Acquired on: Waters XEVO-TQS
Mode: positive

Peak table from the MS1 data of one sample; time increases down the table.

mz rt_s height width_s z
98.644 268 7.4e6 100 -
139.607 268 6.6e6 99 -
116.565 268 3.0e6 29 -
113.173 268 2.2e6 26 -
81.939 268 2.0e6 12 -
72.018 268 1.9e6 16 -
99.284 269 3.9e6 15 -
96.020 269 2.4e6 74 -
157.721 269 2.0e6 43 -
98.836 270 9.1e6 84 -
67.729 270 2.0e6 12 -
110.549 271 4.0e6 8 -
69.138 271 2.5e6 16 -
72.210 271 2.3e6 11 -
140.311 272 3.1e6 62 -
80.786 272 2.7e6 26 -
279.586 272 1.9e6 41 -
176.986 272 1.9e6 8 -
94.548 273 2.0e6 62 -
139.991 275 7.6e6 72 -
124.118 275 2.6e6 7 -
110.165 275 2.4e6 93 -
84.755 275 2.2e6 19 -
98.772 276 7.8e6 81 -
98.388 276 4.0e6 27 -
82.707 276 2.5e6 99 -
85.139 276 2.3e6 19 -
57.489 276 2.1e6 20 -
98.452 277 5.1e6 54 -
116.821 277 3.5e6 27 -
57.041 277 3.2e6 40 -
157.913 277 2.1e6 57 -
85.075 277 2.0e6 31 -
98.580 278 6.4e6 79 -
118.742 278 3.3e6 8 -
119.318 278 2.5e6 68 -
179.226 278 2.5e6 16 -
138.967 278 2.0e6 30 -
154.584 278 2.0e6 26 -
56.144 279 2.5e6 36 -
96.212 279 2.5e6 15 -
95.764 279 2.2e6 16 -
157.849 279 2.1e6 34 -
181.339 279 2.1e6 18 -
81.171 280 2.5e6 12 -
69.522 280 2.2e6 46 -
55.632 280 2.2e6 38 -
218.910 280 1.9e6 17 -
118.806 281 3.8e6 6 -
57.105 281 3.7e6 57 -
124.054 281 2.4e6 107 -
111.765 281 2.2e6 26 -
138.903 281 2.1e6 12 -
111.893 281 2.0e6 26 -
139.799 282 7.1e6 131 -
180.570 282 3.7e6 29 -
80.722 282 2.2e6 50 -
157.977 282 2.2e6 61 -
137.367 282 2.2e6 47 -
83.539 282 2.0e6 66 -
80.594 282 1.9e6 17 -
139.863 283 6.9e6 90 -
180.762 283 4.7e6 8 -
279.842 283 2.0e6 31 -
139.927 284 6.6e6 141 -
140.247 284 4.4e6 97 -
98.004 284 3.8e6 12 -
95.188 284 2.5e6 27 -
56.785 285 3.7e6 52 -
56.849 285 3.5e6 42 -
58.449 285 2.3e6 14 -
139.415 286 5.4e6 35 -
116.693 286 4.0e6 27 -
81.234 286 2.4e6 13 -
138.839 286 2.2e6 6 -
69.138 286 2.0e6 45 -
69.842 287 2.7e6 13 -
148.952 287 1.9e6 32 -
99.156 288 7.0e6 95 -
56.721 288 3.3e6 78 -
280.034 288 2.1e6 30 -
117.333 288 1.9e6 41 -
116.885 289 4.0e6 7 -
83.091 289 2.8e6 8 -
124.246 289 2.3e6 34 -
143.063 289 2.0e6 42 -
117.141 290 4.3e6 14 -
109.909 290 3.0e6 16 -
56.208 290 2.5e6 101 -
176.730 290 2.2e6 14 -
123.862 291 2.4e6 6 -
112.021 291 2.4e6 54 -
164.697 291 2.2e6 29 -
176.794 291 1.9e6 18 -
112.853 291 1.9e6 36 -
140.055 292 7.1e6 99 -
181.211 293 4.0e6 57 -
96.660 293 3.3e6 18 -
81.171 293 1.9e6 32 -
132.695 294 2.0e6 11 -
